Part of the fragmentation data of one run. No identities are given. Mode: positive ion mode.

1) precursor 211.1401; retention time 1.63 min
86.091, 9 | 98.053, 6 | 110.050, 3 | 110.068, 4 | 138.107, 6 | 138.122, 3 | 139.122, 4 | 154.068, 12 | 155.076, 4 | 183.145, 10 | 187.067, 5 | 192.952, 3 | 194.903, 3 | 197.058, 4 | 201.009, 3 | 211.140, 100

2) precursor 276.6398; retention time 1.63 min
83.052, 10 | 84.037, 13 | 86.087, 41 | 87.092, 8 | 101.064, 9 | 102.046, 12 | 110.065, 100 | 112.108, 11 | 131.061, 8 | 132.053, 11 | 139.083, 28 | 143.111, 10 | 185.086, 10 | 186.930, 9 | 209.112, 15 | 212.114, 22 | 222.090, 12 | 224.155, 12 | 232.121, 21 | 239.142, 9 | 240.973, 10 | 259.126, 10

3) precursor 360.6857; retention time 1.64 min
84.036, 16 | 84.073, 21 | 86.088, 16 | 88.031, 10 | 110.064, 82 | 111.066, 8 | 116.063, 100 | 129.098, 27 | 138.060, 5 | 157.093, 5 | 176.114, 10 | 189.119, 7 | 226.107, 5 | 239.140, 7 | 270.181, 6 | 281.170, 6 | 289.157, 27 | 303.155, 9 | 312.159, 5 | 352.173, 5 | 355.162, 6 | 360.685, 59

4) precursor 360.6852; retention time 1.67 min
84.039, 7 | 84.070, 12 | 86.089, 13 | 110.064, 47 | 116.064, 100 | 129.095, 33 | 134.040, 6 | 138.061, 5 | 171.110, 7 | 176.114, 6 | 189.119, 5 | 197.124, 7 | 198.131, 5 | 235.116, 7 | 239.144, 8 | 253.128, 9 | 270.181, 5 | 289.154, 31 | 303.154, 16 | 305.170, 6 | 312.157, 5 | 360.685, 96

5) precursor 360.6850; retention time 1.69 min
84.035, 6 | 84.073, 14 | 86.086, 7 | 88.029, 8 | 93.037, 5 | 110.063, 39 | 116.064, 100 | 117.069, 8 | 129.097, 39 | 157.091, 9 | 167.015, 5 | 171.109, 13 | 176.107, 5 | 181.064, 7 | 226.112, 7 | 235.115, 7 | 239.140, 13 | 251.152, 13 | 289.156, 36 | 303.151, 16 | 337.146, 8 | 360.685, 97

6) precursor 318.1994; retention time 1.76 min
86.088, 38 | 102.029, 6 | 103.048, 6 | 118.081, 11 | 128.101, 17 | 130.083, 7 | 142.082, 7 | 148.058, 9 | 155.080, 5 | 171.149, 11 | 172.145, 14 | 173.124, 100 | 174.130, 14 | 197.113, 6 | 199.137, 7 | 199.177, 8 | 200.145, 5 | 201.119, 17 | 227.175, 8 | 255.118, 6 | 286.159, 11 | 308.090, 8

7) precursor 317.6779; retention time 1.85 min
84.038, 13 | 86.088, 33 | 102.048, 17 | 116.063, 20 | 129.097, 37 | 130.045, 31 | 136.069, 30 | 142.082, 51 | 148.046, 25 | 159.109, 100 | 171.092, 42 | 173.122, 28 | 187.103, 41 | 199.106, 11 | 199.176, 15 | 201.118, 14 | 227.098, 13 | 244.128, 36 | 244.169, 14 | 286.163, 17 | 292.160, 13 | 317.678, 14

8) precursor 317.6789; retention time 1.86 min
86.088, 18 | 119.044, 14 | 129.096, 53 | 130.043, 20 | 130.103, 15 | 132.093, 13 | 136.070, 100 | 142.078, 14 | 148.055, 26 | 159.110, 64 | 160.111, 15 | 169.130, 22 | 171.094, 38 | 173.126, 33 | 187.106, 56 | 227.096, 17 | 239.158, 17 | 244.127, 49 | 244.160, 25 | 245.129, 13 | 286.163, 39 | 292.162, 15

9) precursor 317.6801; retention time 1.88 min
84.036, 28 | 86.088, 19 | 102.047, 23 | 116.063, 15 | 119.042, 13 | 129.096, 69 | 130.043, 36 | 136.070, 100 | 142.082, 25 | 147.073, 34 | 148.058, 44 | 159.109, 93 | 187.103, 43 | 226.151, 15 | 227.102, 22 | 244.125, 68 | 244.168, 13 | 256.159, 18 | 275.139, 15 | 286.168, 23 | 292.163, 25 | 295.165, 13

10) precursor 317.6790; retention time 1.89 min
84.035, 14 | 84.072, 14 | 86.087, 12 | 102.049, 27 | 119.042, 16 | 129.097, 32 | 136.069, 100 | 137.064, 14 | 142.081, 13 | 147.069, 34 | 148.058, 22 | 159.110, 46 | 187.103, 12 | 227.091, 14 | 231.143, 12 | 244.126, 51 | 244.165, 15 | 253.155, 12 | 286.155, 14 | 292.165, 16 | 309.168, 20 | 317.679, 13

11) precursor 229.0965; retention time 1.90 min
82.057, 7 | 84.036, 8 | 97.056, 6 | 125.063, 6 | 143.009, 5 | 153.099, 12 | 163.928, 9 | 165.968, 6 | 173.093, 10 | 181.094, 100 | 181.947, 6 | 182.102, 9 | 182.135, 7 | 186.940, 5 | 211.109, 7 | 212.034, 16 | 229.096, 58

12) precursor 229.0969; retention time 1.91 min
84.036, 8 | 84.071, 9 | 86.088, 18 | 96.042, 9 | 104.045, 9 | 105.927, 10 | 125.067, 19 | 126.075, 9 | 160.985, 11 | 171.096, 8 | 181.092, 100 | 181.943, 9 | 182.983, 8 | 183.107, 10 | 183.153, 11 | 184.128, 9 | 186.073, 12 | 189.028, 8 | 199.072, 8 | 211.110, 9 | 212.052, 9 | 229.097, 46

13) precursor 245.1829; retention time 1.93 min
84.035, 5 | 86.088, 100 | 87.092, 11 | 115.090, 4 | 120.073, 16 | 132.099, 19 | 137.031, 3 | 164.995, 4 | 172.948, 3 | 176.014, 4 | 184.072, 4 | 198.954, 3 | 199.179, 3 | 214.116, 6 | 217.130, 3 | 228.093, 4

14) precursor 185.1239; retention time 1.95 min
86.087, 34 | 87.093, 7 | 112.105, 9 | 113.103, 3 | 114.961, 3 | 120.004, 3 | 139.069, 3 | 140.103, 9 | 148.958, 6 | 149.974, 3 | 154.966, 4 | 157.133, 12 | 160.972, 4 | 161.943, 4 | 161.961, 3 | 162.055, 4 | 163.934, 4 | 167.097, 5 | 170.043, 3 | 173.048, 4 | 181.952, 3 | 185.125, 100

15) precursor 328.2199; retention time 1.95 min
86.087, 51 | 116.063, 94 | 130.041, 11 | 131.085, 12 | 139.979, 10 | 139.996, 11 | 143.025, 11 | 178.083, 10 | 180.104, 11 | 185.119, 10 | 185.162, 100 | 186.163, 19 | 188.992, 11 | 200.999, 10 | 213.159, 45 | 214.150, 11 | 227.033, 10 | 259.073, 8 | 282.087, 10 | 283.028, 11 | 301.027, 12 | 303.068, 9

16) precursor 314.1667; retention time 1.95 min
86.089, 15 | 90.046, 31 | 116.036, 11 | 116.065, 8 | 117.045, 13 | 119.045, 9 | 129.059, 9 | 136.070, 10 | 139.996, 9 | 148.055, 16 | 149.057, 10 | 155.971, 11 | 156.883, 8 | 197.124, 100 | 198.122, 10 | 206.843, 10 | 212.047, 8 | 223.026, 10 | 225.131, 11 | 259.059, 14 | 271.044, 10 | 309.070, 8

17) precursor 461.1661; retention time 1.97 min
84.036, 48 | 86.090, 10 | 90.047, 33 | 102.048, 81 | 147.070, 9 | 167.074, 57 | 184.052, 10 | 194.024, 11 | 201.085, 100 | 215.083, 21 | 219.095, 37 | 243.074, 47 | 255.101, 12 | 316.067, 9 | 321.696, 9 | 324.130, 18 | 344.122, 17 | 354.107, 11 | 366.178, 10 | 372.120, 34 | 373.140, 9 | 439.164, 9

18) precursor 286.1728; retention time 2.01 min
84.073, 8 | 86.093, 17 | 90.939, 7 | 96.068, 7 | 110.064, 25 | 115.083, 8 | 116.064, 100 | 131.049, 7 | 143.097, 7 | 143.115, 35 | 170.052, 8 | 183.106, 13 | 198.028, 7 | 204.069, 13 | 212.152, 7 | 223.032, 9 | 229.094, 9 | 231.111, 7 | 232.077, 9 | 245.083, 8 | 250.083, 8 | 252.111, 9

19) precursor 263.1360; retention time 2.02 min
85.019, 5 | 102.049, 11 | 111.067, 9 | 116.062, 48 | 117.070, 7 | 120.053, 11 | 120.074, 100 | 121.079, 11 | 129.096, 13 | 145.082, 6 | 156.073, 5 | 157.096, 6 | 179.988, 7 | 201.987, 6 | 206.081, 7 | 208.064, 6 | 222.163, 7 | 227.026, 6 | 244.113, 6 | 245.076, 6 | 251.074, 22 | 263.137, 21

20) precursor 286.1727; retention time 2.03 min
84.039, 11 | 84.946, 13 | 86.089, 24 | 97.095, 12 | 109.035, 11 | 110.063, 13 | 116.065, 100 | 129.098, 11 | 143.122, 21 | 161.978, 15 | 167.081, 12 | 171.110, 17 | 185.030, 10 | 226.033, 15 | 234.063, 11 | 243.138, 15 | 245.054, 12 | 245.130, 17 | 245.971, 11 | 248.136, 20 | 264.784, 11 | 270.166, 15

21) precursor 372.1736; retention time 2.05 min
76.030, 8 | 84.037, 27 | 86.092, 8 | 102.048, 47 | 130.046, 17 | 137.069, 10 | 148.056, 100 | 149.067, 9 | 150.052, 10 | 152.102, 7 | 155.009, 7 | 185.122, 8 | 197.123, 96 | 225.120, 29 | 226.126, 8 | 233.126, 8 | 233.152, 7 | 234.072, 8 | 261.126, 10 | 261.151, 8 | 268.032, 8 | 306.036, 8

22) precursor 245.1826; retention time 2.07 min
84.037, 5 | 86.088, 100 | 87.086, 5 | 98.053, 4 | 126.074, 4 | 130.979, 2 | 132.098, 6 | 144.052, 4 | 154.070, 5 | 158.097, 7 | 195.983, 3 | 198.137, 4 | 199.174, 5 | 204.966, 5 | 236.054, 7 | 245.183, 14

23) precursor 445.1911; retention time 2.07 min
84.036, 50 | 85.039, 17 | 86.089, 29 | 101.060, 14 | 102.047, 66 | 129.057, 13 | 130.041, 44 | 136.068, 15 | 142.081, 16 | 147.070, 100 | 177.078, 14 | 183.110, 19 | 201.117, 13 | 219.135, 18 | 223.069, 20 | 229.120, 19 | 240.094, 16 | 244.125, 45 | 245.110, 42 | 258.105, 28 | 276.119, 27 | 299.122, 41

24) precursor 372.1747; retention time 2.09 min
84.037, 52 | 84.072, 15 | 86.042, 9 | 86.088, 27 | 102.049, 36 | 130.042, 29 | 136.070, 47 | 147.068, 16 | 148.053, 76 | 169.129, 15 | 182.072, 11 | 197.122, 100 | 225.128, 9 | 226.121, 9 | 226.144, 9 | 229.128, 11 | 252.136, 10 | 253.043, 11 | 267.146, 12 | 292.355, 10 | 307.334, 10 | 357.657, 11

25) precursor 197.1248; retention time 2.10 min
106.981, 8 | 109.058, 9 | 110.063, 9 | 111.131, 4 | 118.904, 6 | 124.102, 8 | 133.945, 8 | 141.135, 7 | 148.090, 5 | 154.047, 8 | 154.067, 10 | 155.062, 10 | 161.049, 12 | 195.104, 7 | 197.127, 100

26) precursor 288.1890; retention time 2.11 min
86.088, 100 | 87.089, 6 | 116.061, 3 | 118.081, 17 | 129.096, 15 | 130.096, 2 | 143.112, 4 | 157.089, 4 | 171.107, 18 | 172.113, 2 | 175.103, 19 | 176.104, 5 | 288.191, 9

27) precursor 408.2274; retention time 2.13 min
84.036, 6 | 86.088, 6 | 104.002, 4 | 110.061, 4 | 116.063, 11 | 120.069, 4 | 129.096, 17 | 159.060, 4 | 171.150, 9 | 197.123, 4 | 201.121, 10 | 213.118, 100 | 214.125, 5 | 217.116, 8 | 231.098, 5 | 242.012, 4 | 288.161, 5 | 294.104, 5 | 296.121, 5 | 296.202, 5 | 306.687, 6 | 371.208, 5

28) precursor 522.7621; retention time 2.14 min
84.036, 9 | 84.072, 18 | 86.088, 72 | 129.096, 31 | 131.113, 17 | 148.056, 28 | 185.088, 17 | 222.119, 8 | 235.090, 21 | 239.146, 12 | 240.130, 12 | 242.147, 21 | 314.131, 12 | 332.143, 100 | 333.143, 18 | 356.183, 15 | 391.720, 11 | 405.718, 12 | 472.235, 13 | 513.757, 10 | 514.262, 9 | 522.764, 22

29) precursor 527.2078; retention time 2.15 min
84.035, 10 | 84.073, 11 | 86.087, 55 | 102.048, 7 | 118.077, 8 | 129.097, 29 | 130.045, 8 | 130.100, 9 | 131.109, 12 | 143.114, 9 | 171.111, 18 | 175.104, 24 | 185.086, 11 | 201.120, 12 | 203.098, 63 | 204.102, 7 | 288.145, 8 | 288.189, 100 | 332.128, 10 | 333.144, 15 | 334.147, 7 | 473.251, 9

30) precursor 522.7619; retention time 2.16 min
84.036, 11 | 84.072, 9 | 86.088, 83 | 102.047, 10 | 129.096, 30 | 130.044, 9 | 131.111, 9 | 148.055, 28 | 185.089, 12 | 217.080, 7 | 235.091, 23 | 240.133, 12 | 242.147, 13 | 314.132, 11 | 332.143, 100 | 333.146, 17 | 356.187, 17 | 405.719, 8 | 449.230, 8 | 472.240, 19 | 513.754, 10 | 522.763, 22

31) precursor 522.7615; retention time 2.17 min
84.074, 24 | 86.087, 100 | 129.095, 32 | 131.114, 13 | 136.069, 21 | 148.053, 23 | 157.090, 21 | 214.149, 16 | 215.136, 15 | 222.118, 14 | 235.086, 24 | 239.145, 19 | 244.125, 12 | 332.141, 61 | 333.148, 15 | 356.191, 12 | 391.720, 16 | 406.228, 13 | 472.236, 45 | 513.749, 18 | 521.232, 12 | 522.761, 15

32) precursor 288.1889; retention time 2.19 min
84.036, 14 | 84.072, 11 | 86.088, 100 | 87.090, 5 | 102.055, 4 | 106.041, 6 | 116.062, 7 | 120.075, 6 | 129.097, 7 | 132.100, 5 | 143.084, 4 | 148.038, 7 | 149.033, 4 | 171.107, 17 | 172.109, 5 | 175.102, 33 | 203.093, 9 | 217.084, 4 | 217.119, 6 | 258.108, 5 | 268.128, 6 | 286.150, 5

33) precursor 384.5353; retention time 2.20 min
84.035, 39 | 86.088, 12 | 101.061, 23 | 110.064, 100 | 116.061, 8 | 147.103, 10 | 155.087, 38 | 166.055, 8 | 183.143, 10 | 199.103, 11 | 217.113, 52 | 235.124, 8 | 249.091, 10 | 259.131, 21 | 266.119, 40 | 270.816, 13 | 296.159, 25 | 314.168, 10 | 315.150, 34 | 363.175, 68 | 363.674, 16 | 378.865, 10

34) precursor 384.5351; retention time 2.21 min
84.036, 30 | 84.073, 15 | 102.048, 20 | 110.065, 27 | 147.106, 14 | 167.077, 44 | 185.088, 16 | 195.072, 32 | 196.056, 42 | 217.123, 26 | 226.152, 11 | 244.163, 100 | 245.165, 13 | 259.073, 31 | 259.132, 12 | 266.120, 15 | 315.150, 14 | 341.679, 37 | 342.181, 12 | 350.686, 14 | 363.178, 36 | 363.675, 11

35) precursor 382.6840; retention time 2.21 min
84.036, 25 | 84.072, 13 | 102.048, 14 | 110.064, 26 | 130.080, 11 | 147.106, 18 | 167.076, 54 | 185.088, 12 | 195.072, 30 | 196.058, 39 | 217.127, 13 | 231.077, 9 | 244.163, 100 | 245.125, 9 | 245.161, 12 | 259.071, 36 | 277.084, 10 | 315.152, 9 | 341.679, 33 | 342.180, 14 | 350.686, 11 | 363.173, 18

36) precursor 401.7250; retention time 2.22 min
84.036, 11 | 84.073, 29 | 85.075, 8 | 86.087, 11 | 119.029, 7 | 129.097, 18 | 130.043, 15 | 136.056, 57 | 147.070, 40 | 155.110, 7 | 181.130, 9 | 197.121, 8 | 213.011, 6 | 227.099, 9 | 244.126, 100 | 245.130, 7 | 281.199, 8 | 296.194, 6 | 299.204, 24 | 300.211, 7 | 396.260, 9 | 399.270, 8

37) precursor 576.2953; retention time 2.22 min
110.064, 81 | 120.073, 72 | 138.063, 38 | 155.089, 52 | 176.077, 23 | 213.122, 35 | 215.133, 27 | 216.119, 31 | 217.128, 45 | 226.116, 35 | 235.115, 42 | 245.124, 98 | 266.123, 35 | 314.166, 100 | 315.171, 39 | 331.161, 99 | 332.157, 25 | 350.137, 42 | 419.714, 30 | 428.215, 42 | 470.241, 31 | 576.290, 81

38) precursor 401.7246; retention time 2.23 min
84.072, 89 | 86.088, 98 | 119.047, 15 | 127.081, 17 | 129.094, 66 | 130.044, 49 | 136.055, 90 | 147.073, 29 | 155.074, 22 | 155.113, 34 | 157.118, 21 | 173.084, 15 | 181.094, 15 | 197.124, 48 | 203.099, 16 | 217.113, 51 | 227.102, 26 | 244.126, 100 | 281.197, 19 | 288.148, 33 | 299.205, 24 | 318.125, 17

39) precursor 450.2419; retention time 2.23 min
86.088, 31 | 110.065, 13 | 133.053, 8 | 164.106, 10 | 207.109, 10 | 211.140, 9 | 212.123, 10 | 230.135, 28 | 233.123, 9 | 237.118, 8 | 253.112, 22 | 283.125, 8 | 288.192, 14 | 366.201, 100 | 367.201, 12 | 378.200, 44 | 393.681, 12 | 396.215, 52 | 397.211, 8 | 414.226, 18 | 432.231, 32 | 450.242, 15

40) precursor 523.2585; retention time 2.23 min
84.036, 10 | 84.073, 15 | 86.088, 27 | 87.048, 10 | 102.048, 7 | 121.032, 8 | 129.095, 7 | 132.069, 9 | 136.069, 6 | 171.071, 5 | 200.110, 8 | 201.123, 8 | 217.115, 100 | 218.121, 11 | 227.098, 8 | 235.097, 5 | 243.107, 6 | 244.124, 6 | 257.113, 7 | 282.077, 6 | 355.154, 5 | 358.132, 7

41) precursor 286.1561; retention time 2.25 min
84.036, 29 | 86.089, 92 | 87.048, 12 | 88.030, 24 | 102.045, 8 | 110.062, 14 | 116.028, 13 | 120.073, 23 | 129.059, 18 | 133.057, 31 | 143.111, 11 | 170.108, 11 | 171.104, 11 | 180.076, 9 | 197.123, 42 | 199.101, 9 | 213.085, 56 | 215.135, 90 | 216.142, 12 | 230.114, 27 | 243.132, 100 | 244.135, 17

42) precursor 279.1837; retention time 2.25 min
84.036, 13 | 84.072, 29 | 86.087, 11 | 88.032, 8 | 102.049, 6 | 116.063, 100 | 120.073, 9 | 129.095, 31 | 136.067, 7 | 140.064, 7 | 179.079, 9 | 183.903, 9 | 208.158, 8 | 224.025, 7 | 230.150, 21 | 231.106, 7 | 231.150, 12 | 232.976, 6 | 256.150, 12 | 260.116, 6 | 267.085, 6 | 270.815, 8

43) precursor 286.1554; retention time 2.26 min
84.035, 10 | 86.088, 100 | 87.046, 12 | 88.031, 20 | 103.057, 7 | 116.061, 14 | 118.079, 9 | 120.073, 16 | 120.117, 8 | 133.052, 14 | 153.112, 9 | 156.071, 11 | 180.076, 8 | 197.124, 13 | 213.082, 34 | 215.135, 46 | 223.142, 7 | 227.113, 7 | 230.077, 7 | 242.168, 7 | 243.135, 43 | 244.136, 13

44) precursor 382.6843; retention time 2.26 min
84.036, 26 | 84.071, 19 | 86.089, 25 | 101.062, 15 | 102.049, 21 | 110.065, 19 | 120.075, 15 | 129.092, 14 | 130.077, 24 | 147.108, 32 | 148.036, 16 | 167.077, 39 | 185.086, 25 | 196.057, 41 | 213.079, 16 | 217.125, 17 | 244.163, 100 | 259.070, 33 | 277.085, 23 | 315.150, 16 | 341.680, 32 | 381.165, 15

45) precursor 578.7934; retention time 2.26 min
86.087, 13 | 101.063, 8 | 110.067, 8 | 120.074, 13 | 129.097, 14 | 139.080, 13 | 209.088, 17 | 217.115, 99 | 218.114, 13 | 226.115, 10 | 245.127, 7 | 314.165, 19 | 331.158, 22 | 337.155, 9 | 428.216, 10 | 429.212, 9 | 462.727, 8 | 519.269, 12 | 575.283, 17 | 576.277, 31 | 577.268, 10 | 578.794, 100

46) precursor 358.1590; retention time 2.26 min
84.036, 26 | 86.088, 100 | 87.092, 9 | 88.031, 18 | 110.064, 9 | 116.063, 9 | 120.073, 7 | 132.095, 99 | 133.096, 8 | 156.076, 5 | 181.056, 18 | 183.112, 8 | 194.002, 5 | 201.124, 11 | 227.066, 22 | 227.105, 5 | 228.123, 8 | 230.124, 5 | 242.148, 7 | 246.140, 8 | 247.124, 30 | 317.132, 6

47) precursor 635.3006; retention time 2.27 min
118.080, 6 | 119.043, 7 | 136.070, 100 | 137.072, 9 | 147.036, 6 | 181.093, 38 | 182.096, 6 | 202.083, 10 | 209.087, 9 | 215.135, 80 | 216.140, 10 | 258.105, 7 | 275.098, 6 | 292.127, 30 | 326.167, 20 | 327.174, 5 | 341.178, 12 | 344.179, 44 | 345.188, 7 | 421.168, 74 | 422.172, 19 | 635.300, 33

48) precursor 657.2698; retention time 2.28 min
86.088, 4 | 129.095, 2 | 130.042, 4 | 155.078, 4 | 157.091, 14 | 185.087, 10 | 215.134, 4 | 226.118, 4 | 235.090, 10 | 244.126, 3 | 249.096, 4 | 282.072, 2 | 296.123, 3 | 314.125, 6 | 332.143, 100 | 333.147, 14 | 334.143, 3 | 423.173, 6 | 482.223, 3 | 510.214, 8 | 639.249, 3 | 657.269, 6

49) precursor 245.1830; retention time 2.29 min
84.035, 11 | 85.038, 4 | 86.088, 100 | 87.091, 11 | 132.096, 10 | 133.098, 7 | 197.121, 3 | 198.127, 10 | 243.126, 2 | 245.182, 11

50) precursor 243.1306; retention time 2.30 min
84.036, 67 | 86.088, 80 | 87.091, 8 | 132.096, 100 | 133.098, 9 | 141.058, 7 | 152.104, 3 | 197.124, 92 | 198.126, 10 | 199.129, 2 | 225.122, 6 | 226.115, 2 | 243.131, 36

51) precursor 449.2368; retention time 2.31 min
84.038, 7 | 84.071, 6 | 85.019, 4 | 86.088, 20 | 116.066, 6 | 120.075, 18 | 129.095, 7 | 130.061, 8 | 132.096, 4 | 136.070, 16 | 143.116, 6 | 187.103, 61 | 190.080, 6 | 201.118, 5 | 215.132, 6 | 229.110, 5 | 235.103, 15 | 243.130, 4 | 263.102, 5 | 279.130, 100 | 280.136, 14 | 379.687, 7

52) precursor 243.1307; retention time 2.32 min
84.037, 91 | 86.088, 64 | 115.079, 6 | 120.059, 8 | 126.073, 7 | 130.062, 11 | 132.095, 33 | 133.101, 6 | 134.093, 10 | 144.091, 8 | 147.070, 6 | 152.045, 6 | 172.050, 5 | 172.091, 6 | 178.994, 7 | 197.125, 100 | 198.092, 9 | 198.132, 17 | 212.988, 8 | 226.117, 8 | 231.065, 13 | 243.134, 27

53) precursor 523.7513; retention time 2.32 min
84.035, 8 | 84.074, 11 | 86.087, 19 | 110.064, 100 | 129.061, 8 | 129.098, 15 | 133.055, 10 | 171.076, 8 | 199.066, 10 | 217.116, 54 | 218.117, 13 | 227.111, 24 | 228.115, 7 | 244.091, 11 | 245.110, 7 | 279.133, 9 | 314.170, 10 | 436.178, 17 | 438.215, 7 | 468.229, 7 | 507.220, 7 | 514.746, 9

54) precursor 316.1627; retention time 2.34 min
84.037, 6 | 86.087, 8 | 104.045, 13 | 112.079, 13 | 115.079, 5 | 130.042, 5 | 140.076, 6 | 141.096, 7 | 157.103, 4 | 183.119, 16 | 183.143, 7 | 188.088, 16 | 200.148, 24 | 202.088, 5 | 213.083, 9 | 227.109, 8 | 229.151, 35 | 255.104, 6 | 272.133, 100 | 273.135, 11 | 297.160, 3 | 298.150, 3

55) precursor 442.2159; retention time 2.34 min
84.036, 72 | 86.088, 100 | 102.048, 78 | 110.064, 49 | 116.064, 50 | 120.059, 62 | 126.047, 27 | 129.095, 40 | 140.067, 28 | 171.073, 49 | 185.086, 27 | 189.084, 23 | 199.065, 40 | 203.098, 86 | 217.080, 59 | 245.074, 50 | 296.122, 34 | 324.151, 43 | 326.666, 58 | 327.162, 57 | 327.664, 34 | 437.234, 25

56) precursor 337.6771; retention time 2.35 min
84.035, 5 | 130.043, 10 | 136.070, 6 | 143.112, 74 | 144.115, 4 | 147.071, 17 | 171.108, 18 | 202.117, 3 | 227.099, 10 | 233.125, 16 | 244.126, 100 | 245.129, 8 | 261.121, 15 | 268.161, 4

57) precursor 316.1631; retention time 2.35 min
84.036, 10 | 84.074, 6 | 86.088, 16 | 104.045, 15 | 112.081, 16 | 115.080, 8 | 129.097, 18 | 130.040, 8 | 140.076, 8 | 141.094, 10 | 183.118, 23 | 183.143, 7 | 188.089, 23 | 200.145, 25 | 202.091, 10 | 213.085, 17 | 227.111, 11 | 229.149, 37 | 240.131, 6 | 255.106, 14 | 272.132, 100 | 273.136, 18

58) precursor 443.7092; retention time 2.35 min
84.036, 63 | 86.087, 71 | 102.047, 50 | 110.064, 100 | 116.064, 63 | 120.059, 21 | 129.095, 35 | 140.065, 24 | 181.055, 16 | 185.087, 20 | 199.068, 17 | 199.103, 16 | 203.098, 67 | 217.078, 42 | 227.099, 19 | 231.094, 25 | 245.074, 32 | 253.126, 24 | 324.153, 28 | 326.666, 22 | 327.160, 35 | 425.739, 25

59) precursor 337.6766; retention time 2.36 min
84.036, 19 | 84.072, 3 | 86.089, 4 | 100.068, 4 | 115.080, 6 | 120.075, 10 | 130.043, 8 | 136.070, 16 | 143.112, 82 | 144.113, 6 | 147.072, 20 | 171.109, 11 | 172.111, 6 | 198.119, 3 | 227.098, 15 | 228.105, 4 | 233.125, 20 | 234.126, 5 | 244.126, 100 | 245.128, 9 | 261.116, 10 | 268.164, 4

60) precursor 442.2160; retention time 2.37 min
84.036, 68 | 84.072, 17 | 86.088, 62 | 101.065, 20 | 102.048, 36 | 110.064, 100 | 116.063, 59 | 129.096, 33 | 140.065, 20 | 154.044, 10 | 156.071, 18 | 181.056, 20 | 185.089, 19 | 199.067, 15 | 203.098, 90 | 204.103, 12 | 217.078, 32 | 231.093, 27 | 235.115, 10 | 245.073, 39 | 253.125, 20 | 425.741, 17

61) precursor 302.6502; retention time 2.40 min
84.036, 29 | 91.045, 23 | 102.046, 13 | 115.049, 10 | 116.065, 100 | 117.068, 8 | 119.041, 16 | 132.073, 12 | 136.071, 66 | 137.068, 6 | 143.112, 16 | 147.042, 11 | 152.077, 7 | 158.089, 9 | 159.086, 28 | 169.128, 25 | 170.057, 6 | 227.098, 12 | 233.122, 27 | 261.117, 28 | 262.127, 7 | 298.170, 7

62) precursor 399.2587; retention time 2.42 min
84.036, 3 | 86.088, 5 | 116.063, 2 | 141.057, 3 | 143.111, 4 | 169.056, 3 | 171.106, 3 | 183.145, 10 | 215.135, 8 | 229.151, 100 | 230.154, 11 | 238.117, 3 | 266.110, 27 | 267.109, 2 | 351.200, 28 | 352.203, 4 | 379.192, 2 | 397.201, 3

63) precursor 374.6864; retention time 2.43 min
84.036, 7 | 84.072, 5 | 102.047, 10 | 104.045, 10 | 120.074, 6 | 129.097, 7 | 130.081, 5 | 147.107, 11 | 167.076, 66 | 168.079, 5 | 185.087, 30 | 186.090, 3 | 215.081, 12 | 217.130, 14 | 226.152, 6 | 233.091, 39 | 234.094, 3 | 243.075, 4 | 244.162, 100 | 245.147, 12 | 261.087, 4 | 340.128, 4

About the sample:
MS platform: maXis
This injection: method: C18 reverse phase, positive ESI, maXis Impact HD; run type: blank
Project: HMP cultures full set
